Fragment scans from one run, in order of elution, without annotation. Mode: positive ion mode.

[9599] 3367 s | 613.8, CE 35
idx,Mass,Height
1,354.8,24
2,415.5,36
3,427.5,25
4,443.2,19
5,447.5,100
6,536.8,26
7,571.8,17
8,595.2,23
9,596.1,59
10,597.3,21

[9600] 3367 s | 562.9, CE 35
idx,Mass,Height
1,504.4,29
2,517.1,100
3,519.4,23
4,526.9,43
5,545.6,81

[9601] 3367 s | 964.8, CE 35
idx,Mass,Height
1,519.0,24
2,653.1,39
3,699.8,19
4,704.2,26
5,910.2,42
6,945.8,100
7,947.0,37
8,948.1,68

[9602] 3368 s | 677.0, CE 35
idx,Mass,Height
1,263.6,49
2,319.1,31
3,341.4,15
4,641.3,100
5,658.7,61

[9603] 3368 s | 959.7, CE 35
idx,Mass,Height
1,296.7,100

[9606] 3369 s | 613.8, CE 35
idx,Mass,Height
1,231.4,73
2,308.5,79
3,316.5,63
4,443.0,100
5,545.4,24
6,595.5,21

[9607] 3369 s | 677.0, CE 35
idx,Mass,Height
1,532.5,100

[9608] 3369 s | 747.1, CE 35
idx,Mass,Height
1,710.8,100

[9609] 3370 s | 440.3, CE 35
idx,Mass,Height
1,237.0,32
2,238.2,82
3,241.2,19
4,326.4,90
5,393.2,91
6,404.6,100
7,405.4,38
8,422.2,25

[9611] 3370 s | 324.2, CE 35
idx,Mass,Height
1,268.2,100

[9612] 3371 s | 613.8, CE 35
idx,Mass,Height
1,325.4,63
2,362.3,32
3,415.5,50
4,526.0,52
5,566.9,100
6,605.1,32

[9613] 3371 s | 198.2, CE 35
idx,Mass,Height
1,66.9,40
2,82.8,70
3,92.8,47
4,97.0,85
5,99.9,53
6,110.7,36
7,114.0,36
8,156.2,37
9,156.8,100
10,177.9,49

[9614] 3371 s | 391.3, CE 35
idx,Mass,Height
1,148.9,33
2,167.0,41
3,251.3,44
4,260.6,44
5,268.3,63
6,280.0,58
7,282.3,48
8,346.0,69
9,371.6,32
10,374.2,100

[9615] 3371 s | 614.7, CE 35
idx,Mass,Height
1,159.9,58
2,400.2,100
3,597.1,73

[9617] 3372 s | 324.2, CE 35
idx,Mass,Height
1,268.2,100

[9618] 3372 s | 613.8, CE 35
idx,Mass,Height
1,443.4,100
2,559.4,90

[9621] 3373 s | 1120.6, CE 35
idx,Mass,Height
1,746.3,41
2,990.2,31
3,1030.6,35
4,1049.4,54
5,1084.2,100

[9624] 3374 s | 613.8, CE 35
idx,Mass,Height
1,294.9,41
2,425.7,33
3,497.4,31
4,543.4,100
5,553.8,24
6,567.0,38
7,570.1,26
8,577.4,21
9,595.2,50
10,596.2,57

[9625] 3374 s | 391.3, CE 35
idx,Mass,Height
1,167.4,72
2,168.2,43
3,173.3,66
4,194.8,26
5,218.0,28
6,260.6,48
7,278.7,26
8,289.2,37
9,346.1,58
10,375.2,100

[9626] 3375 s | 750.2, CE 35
idx,Mass,Height
1,311.3,70
2,460.6,38
3,553.4,96
4,704.3,63
5,714.1,100

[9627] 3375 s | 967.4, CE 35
idx,Mass,Height
1,573.9,48
2,934.8,100
3,949.1,18

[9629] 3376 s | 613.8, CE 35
idx,Mass,Height
1,253.2,100
2,285.8,54
3,368.3,27
4,407.1,30
5,444.4,25
6,496.5,50
7,552.1,42

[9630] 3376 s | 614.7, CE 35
idx,Mass,Height
1,389.6,21
2,496.2,43
3,537.6,15
4,561.3,20
5,583.6,100
6,597.3,43

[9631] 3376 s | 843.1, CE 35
idx,Mass,Height
1,284.0,100
2,307.2,46

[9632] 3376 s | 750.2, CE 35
idx,Mass,Height
1,198.0,33
2,332.9,100
3,697.1,28
4,709.7,54
5,714.3,25
6,721.6,22

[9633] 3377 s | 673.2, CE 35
idx,Mass,Height
1,194.3,43
2,483.8,38
3,632.1,100
4,652.2,68
5,655.9,38
6,658.4,95

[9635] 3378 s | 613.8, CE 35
idx,Mass,Height
1,506.7,73
2,560.6,62
3,582.5,100

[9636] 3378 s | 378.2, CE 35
idx,Mass,Height
1,144.9,11
2,165.1,11
3,186.7,13
4,216.5,10
5,289.2,17
6,294.8,29
7,300.9,11
8,337.1,100
9,343.0,84
10,361.0,36

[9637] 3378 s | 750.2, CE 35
idx,Mass,Height
1,226.1,34
2,257.3,79
3,732.0,57
4,732.9,100

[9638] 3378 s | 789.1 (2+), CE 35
idx,Mass,Height
1,266.4,100
2,414.1,20

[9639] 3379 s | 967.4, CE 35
idx,Mass,Height
1,741.3,28
2,892.3,20
3,903.4,100
4,949.8,62

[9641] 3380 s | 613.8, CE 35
idx,Mass,Height
1,259.3,51
2,400.3,20
3,435.2,24
4,486.5,25
5,509.6,42
6,537.6,55
7,553.1,23
8,567.4,19
9,583.0,21
10,596.0,100

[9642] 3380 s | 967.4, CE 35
idx,Mass,Height
1,948.9,100

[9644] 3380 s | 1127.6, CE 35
idx,Mass,Height
1,318.8,27
2,782.8,23
3,1058.2,100
4,1091.6,60
5,1109.0,56

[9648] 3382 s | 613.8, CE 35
idx,Mass,Height
1,271.5,19
2,423.9,37
3,455.3,100
4,469.7,40
5,536.9,34
6,567.1,72
7,568.2,48
8,596.1,49
9,596.7,80
10,605.0,61

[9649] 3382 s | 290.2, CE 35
idx,Mass,Height
1,170.9,7
2,185.1,7
3,197.0,7
4,217.9,11
5,226.7,23
6,241.1,6
7,254.9,53
8,262.2,10
9,272.3,32
10,273.0,100

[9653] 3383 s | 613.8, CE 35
idx,Mass,Height
1,495.7,100

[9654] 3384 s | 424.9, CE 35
idx,Mass,Height
1,150.9,24
2,275.1,18
3,279.2,38
4,283.2,31
5,338.4,25
6,363.7,35
7,379.3,100
8,403.5,22
9,406.3,42
10,407.2,91

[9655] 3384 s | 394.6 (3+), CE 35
idx,Mass,Height
1,207.1,26
2,209.2,20
3,247.0,16
4,282.0,13
5,309.2,17
6,341.3,12
7,363.2,17
8,377.3,100
9,385.0,40
10,528.0,34

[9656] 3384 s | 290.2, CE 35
idx,Mass,Height
1,165.0,5
2,183.2,23
3,213.1,11
4,223.3,6
5,225.5,12
6,230.2,5
7,249.0,9
8,254.8,10
9,272.8,100
10,276.7,18

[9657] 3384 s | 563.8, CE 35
idx,Mass,Height
1,371.0,20
2,502.4,18
3,516.8,100

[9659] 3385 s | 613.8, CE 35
idx,Mass,Height
1,264.9,44
2,287.1,35
3,359.3,75
4,501.5,88
5,540.0,100
6,558.1,44
7,567.0,21
8,595.3,52
9,596.2,23

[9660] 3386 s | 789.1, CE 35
idx,Mass,Height
1,459.4,47
2,728.5,100

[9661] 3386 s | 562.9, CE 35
idx,Mass,Height
1,194.9,22
2,425.1,30
3,431.0,100
4,480.0,47
5,492.5,62
6,518.4,34
7,545.1,17

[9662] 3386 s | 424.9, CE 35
idx,Mass,Height
1,140.9,37
2,189.2,23
3,266.0,19
4,298.4,23
5,307.9,22
6,361.0,31
7,375.2,33
8,384.0,20
9,406.2,67
10,407.3,100

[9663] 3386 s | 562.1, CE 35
idx,Mass,Height
1,148.4,65
2,361.3,40
3,392.3,25
4,448.0,46
5,461.5,100
6,515.0,19
7,523.5,38
8,526.3,94
9,528.8,34

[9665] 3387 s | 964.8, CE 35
idx,Mass,Height
1,910.6,100
2,933.8,57
3,936.9,82
4,944.1,36
5,964.9,92

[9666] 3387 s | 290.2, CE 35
idx,Mass,Height
1,121.4,13
2,169.1,27
3,248.3,11
4,259.2,17
5,273.0,100

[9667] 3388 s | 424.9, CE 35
idx,Mass,Height
1,308.9,32
2,311.2,15
3,319.2,80
4,341.2,31
5,365.4,20
6,406.4,100
7,407.4,42

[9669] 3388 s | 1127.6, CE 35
idx,Mass,Height
1,317.9,40
2,519.1,55
3,982.7,59
4,1048.3,100

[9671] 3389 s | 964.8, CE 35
idx,Mass,Height
1,338.1,18
2,663.7,25
3,793.2,32
4,827.1,29
5,929.7,56
6,950.4,82
7,951.5,100
8,952.5,17

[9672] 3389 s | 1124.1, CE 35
idx,Mass,Height
1,450.5,41
2,891.5,89
3,894.4,50
4,1027.5,100

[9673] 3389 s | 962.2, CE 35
idx,Mass,Height
1,546.1,100

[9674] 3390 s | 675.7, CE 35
idx,Mass,Height
1,280.1,59
2,284.5,100
3,629.2,30
4,675.9,61

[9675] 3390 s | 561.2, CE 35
idx,Mass,Height
1,196.5,23
2,481.8,78
3,514.9,9
4,529.2,10
5,543.2,100

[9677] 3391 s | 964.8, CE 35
idx,Mass,Height
1,947.8,100

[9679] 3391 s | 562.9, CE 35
idx,Mass,Height
1,281.4,16
2,296.3,18
3,316.0,17
4,340.9,100
5,371.5,42
6,397.8,18
7,508.4,19
8,527.2,17
9,533.3,34
10,545.6,65

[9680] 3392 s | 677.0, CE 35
idx,Mass,Height
1,217.4,45
2,631.1,38
3,632.3,37
4,641.0,92
5,659.6,100

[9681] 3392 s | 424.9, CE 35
idx,Mass,Height
1,297.4,43
2,303.6,29
3,359.0,36
4,361.3,28
5,367.5,52
6,370.8,46
7,376.9,100
8,402.3,34
9,406.8,76
10,407.6,57

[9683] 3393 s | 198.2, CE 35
idx,Mass,Height
1,83.0,100
2,95.0,22
3,97.1,55
4,106.9,70
5,111.1,36
6,114.1,50
7,127.9,50
8,142.0,59
9,163.1,38
10,180.2,45

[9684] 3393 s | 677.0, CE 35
idx,Mass,Height
1,339.5,99
2,546.1,100
3,568.5,91

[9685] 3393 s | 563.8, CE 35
idx,Mass,Height
1,255.2,43
2,312.8,100
3,315.2,40
4,450.2,33
5,476.4,33
6,499.0,33
7,509.3,40
8,517.3,39
9,527.8,43
10,546.4,75

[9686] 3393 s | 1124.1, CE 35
idx,Mass,Height
1,673.5,47
2,892.4,54
3,1077.1,100

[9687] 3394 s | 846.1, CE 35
idx,Mass,Height
1,472.0,23
2,477.7,69
3,589.3,45
4,729.9,17
5,815.4,29
6,827.8,100
7,837.8,30

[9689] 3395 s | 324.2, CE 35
idx,Mass,Height
1,212.2,3
2,268.1,100

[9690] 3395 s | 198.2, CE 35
idx,Mass,Height
1,69.1,11
2,83.2,39
3,93.0,15
4,94.9,25
5,96.7,46
6,100.0,14
7,121.0,100
8,123.0,15
9,128.1,24
10,163.3,15

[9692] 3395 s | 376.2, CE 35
idx,Mass,Height
1,125.0,17
2,249.2,18
3,293.1,35
4,295.2,32
5,309.4,12
6,327.1,100
7,330.7,47
8,340.6,29
9,341.4,33
10,358.9,86

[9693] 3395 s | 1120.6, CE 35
idx,Mass,Height
1,670.8,20
2,952.1,100

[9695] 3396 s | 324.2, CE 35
idx,Mass,Height
1,268.2,100

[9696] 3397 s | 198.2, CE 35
idx,Mass,Height
1,69.0,37
2,81.0,38
3,82.8,59
4,94.9,47
5,97.0,100
6,107.0,76
7,111.0,69
8,121.0,72
9,125.0,38
10,128.2,45

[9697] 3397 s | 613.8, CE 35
idx,Mass,Height
1,298.9,31
2,309.0,52
3,353.1,100
4,355.2,34
5,379.4,40
6,455.3,23
7,500.3,39
8,513.6,21
9,534.9,81
10,595.2,55

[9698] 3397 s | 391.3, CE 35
idx,Mass,Height
1,145.2,19
2,149.0,100
3,155.1,75
4,167.0,65
5,169.2,26
6,211.2,89
7,227.2,48
8,281.2,21
9,287.2,41
10,374.2,71

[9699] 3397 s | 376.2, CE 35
idx,Mass,Height
1,141.0,59
2,167.2,46
3,178.9,44
4,180.9,24
5,205.9,43
6,237.1,59
7,293.2,34
8,340.2,23
9,341.2,62
10,358.6,100

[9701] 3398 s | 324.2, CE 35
idx,Mass,Height
1,268.1,100

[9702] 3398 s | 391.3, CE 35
idx,Mass,Height
1,112.9,53
2,149.1,38
3,243.3,37
4,279.8,69
5,291.2,25
6,295.3,81
7,328.9,100
8,343.1,50
9,346.2,53
10,375.3,81

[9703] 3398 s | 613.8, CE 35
idx,Mass,Height
1,203.3,64
2,243.3,100
3,283.3,23
4,319.6,59
5,339.1,41
6,575.6,50
7,586.8,39
8,595.8,43
9,596.5,25

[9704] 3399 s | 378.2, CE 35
idx,Mass,Height
1,177.3,22
2,188.9,17
3,289.0,18
4,328.4,19
5,329.3,27
6,336.8,18
7,342.7,54
8,347.2,27
9,360.3,65
10,361.0,100

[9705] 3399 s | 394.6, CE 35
idx,Mass,Height
1,134.0,8
2,175.0,8
3,259.4,25
4,313.6,5
5,335.5,10
6,358.8,22
7,376.3,43
8,377.3,100

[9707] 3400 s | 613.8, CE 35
idx,Mass,Height
1,184.6,32
2,219.4,23
3,284.2,23
4,357.2,70
5,376.1,13
6,499.0,18
7,517.1,31
8,557.3,18
9,595.6,100

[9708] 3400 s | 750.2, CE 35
idx,Mass,Height
1,400.3,16
2,423.3,37
3,445.8,39
4,456.5,19
5,518.1,11
6,712.5,51
7,714.3,45
8,731.7,100
9,732.4,32
10,741.0,63

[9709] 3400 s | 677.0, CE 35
idx,Mass,Height
1,265.1,58
2,628.7,100
3,641.3,35
4,658.4,40
5,659.5,17

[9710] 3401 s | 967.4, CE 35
idx,Mass,Height
1,528.4,100
2,837.5,75

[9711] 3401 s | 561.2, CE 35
idx,Mass,Height
1,193.3,70
2,517.6,45
3,543.3,100

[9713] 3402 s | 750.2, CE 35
idx,Mass,Height
1,405.3,19
2,535.5,57
3,550.0,52
4,565.2,27
5,603.2,37
6,643.3,23
7,695.8,51
8,696.5,30
9,732.1,100
10,737.5,51

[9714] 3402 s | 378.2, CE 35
idx,Mass,Height
1,135.0,49
2,144.8,30
3,151.3,31
4,207.2,23
5,273.1,49
6,288.9,48
7,329.1,26
8,342.6,66
9,360.0,100
10,360.8,46

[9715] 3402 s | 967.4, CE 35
idx,Mass,Height
1,349.5,11
2,356.7,11
3,857.5,6
4,946.5,100
5,967.5,11

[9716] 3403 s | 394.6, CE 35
idx,Mass,Height
1,133.2,15
2,259.4,26
3,307.4,19
4,319.2,22
5,335.0,17
6,341.5,28
7,358.8,37
8,371.9,25
9,376.4,100
10,377.3,39

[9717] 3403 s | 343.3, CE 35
idx,Mass,Height
1,109.1,9
2,211.3,7
3,265.1,3
4,269.4,6
5,294.1,4
6,300.9,12
7,307.3,8
8,325.3,100
9,326.4,7

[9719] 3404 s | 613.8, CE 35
idx,Mass,Height
1,367.2,29
2,587.0,14
3,595.5,58
4,596.5,48
5,601.3,100

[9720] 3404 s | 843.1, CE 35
idx,Mass,Height
1,516.3,100
2,811.1,53

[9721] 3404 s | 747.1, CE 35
idx,Mass,Height
1,609.3,100

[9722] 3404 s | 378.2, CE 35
idx,Mass,Height
1,144.4,23
2,154.9,19
3,167.2,60
4,175.1,54
5,278.3,71
6,307.4,48
7,343.2,56
8,350.2,100
9,360.3,18
10,364.7,70

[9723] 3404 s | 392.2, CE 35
idx,Mass,Height
1,149.0,83
2,150.1,40
3,192.1,60
4,215.4,100
5,261.4,45
6,292.0,88
7,304.1,34
8,349.5,74
9,357.0,49
10,374.0,36

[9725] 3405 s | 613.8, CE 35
idx,Mass,Height
1,265.2,100
2,343.3,60
3,568.8,98

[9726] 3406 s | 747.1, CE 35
idx,Mass,Height
1,231.1,100
2,621.0,77

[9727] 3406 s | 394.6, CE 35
idx,Mass,Height
1,267.0,18
2,293.9,11
3,296.1,11
4,297.3,20
5,345.7,11
6,363.1,25
7,366.6,19
8,372.3,23
9,376.3,17
10,377.4,100

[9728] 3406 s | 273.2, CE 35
idx,Mass,Height
1,121.3,21
2,123.2,21
3,128.7,23
4,183.2,91
5,203.1,36
6,208.0,22
7,224.3,11
8,241.3,13
9,255.3,100
10,256.1,8

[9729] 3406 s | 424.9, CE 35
idx,Mass,Height
1,149.1,60
2,156.1,45
3,175.1,43
4,195.9,48
5,297.0,52
6,324.3,39
7,389.0,53
8,395.5,59
9,406.2,100
10,407.2,96

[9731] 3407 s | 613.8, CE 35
idx,Mass,Height
1,281.4,33
2,321.3,12
3,411.9,24
4,437.4,25
5,535.1,100
6,572.7,16
7,585.0,19
8,589.7,83
9,595.7,42
10,596.5,42

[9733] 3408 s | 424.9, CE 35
idx,Mass,Height
1,188.9,16
2,202.8,15
3,283.2,20
4,287.2,33
5,311.2,29
6,339.5,24
7,351.3,24
8,357.3,14
9,407.3,100
10,424.9,15

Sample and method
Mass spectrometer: LTQ-FT (Thermo Fisher Scientific)
Run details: blank or medium control
Dataset: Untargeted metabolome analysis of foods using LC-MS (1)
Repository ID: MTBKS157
